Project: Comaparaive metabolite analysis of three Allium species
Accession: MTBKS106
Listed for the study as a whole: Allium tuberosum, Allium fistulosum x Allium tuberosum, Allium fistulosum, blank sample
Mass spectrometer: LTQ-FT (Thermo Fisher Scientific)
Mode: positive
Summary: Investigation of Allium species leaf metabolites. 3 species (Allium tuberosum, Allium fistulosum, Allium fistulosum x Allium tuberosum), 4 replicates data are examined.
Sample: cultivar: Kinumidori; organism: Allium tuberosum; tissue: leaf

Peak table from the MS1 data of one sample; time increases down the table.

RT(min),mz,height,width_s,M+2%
29.79,204.048,6.2e4,16,-
29.79,479.120,6.0e4,12,-
29.79,799.353,5.2e4,11,-
29.79,163.021,3.9e4,12,-
29.79,609.237,3.7e4,9,-
29.79,472.146,3.6e4,14,-
29.79,204.053,3.0e4,18,-
29.79,164.024,2.4e4,16,-
29.79,315.097,2.4e4,33,-
29.82,164.028,1.0e5,9,-
29.82,757.349,8.5e4,7,-
29.82,595.133,8.0e4,12,-
29.82,594.124,7.0e4,14,-
29.82,987.467,7.0e4,11,-
29.82,811.262,5.5e4,9,-
29.82,1123.675,3.6e4,14,-
29.82,1103.702,3.0e4,22,-
29.85,999.508,7.6e4,14,-
29.85,325.035,4.9e4,11,-
29.91,469.964,9.3e4,14,-
29.97,609.290,1.1e5,23,-
29.97,811.920,8.3e4,653,-
29.97,609.259,6.5e4,43,-
29.97,589.066,3.8e4,12,-
30.00,618.020,8.4e4,16,-
30.03,348.973,2.3e4,32,-
30.05,497.029,5.4e4,41,-
30.05,533.199,4.3e4,10,-
30.05,299.026,2.9e4,9,-
30.09,810.374,5.6e4,104,-
30.11,610.294,4.4e4,100,-
30.11,818.412,3.7e4,21,-
30.11,242.077,1.5e4,20,-
30.17,376.028,2.4e4,24,-
30.17,872.290,2.3e4,25,-
30.17,872.490,2.2e4,17,-
30.17,198.185,1.9e4,7,-
30.20,465.269,2.7e4,7,-
30.20,541.280,2.6e4,22,-
30.20,470.356,1.6e4,12,-
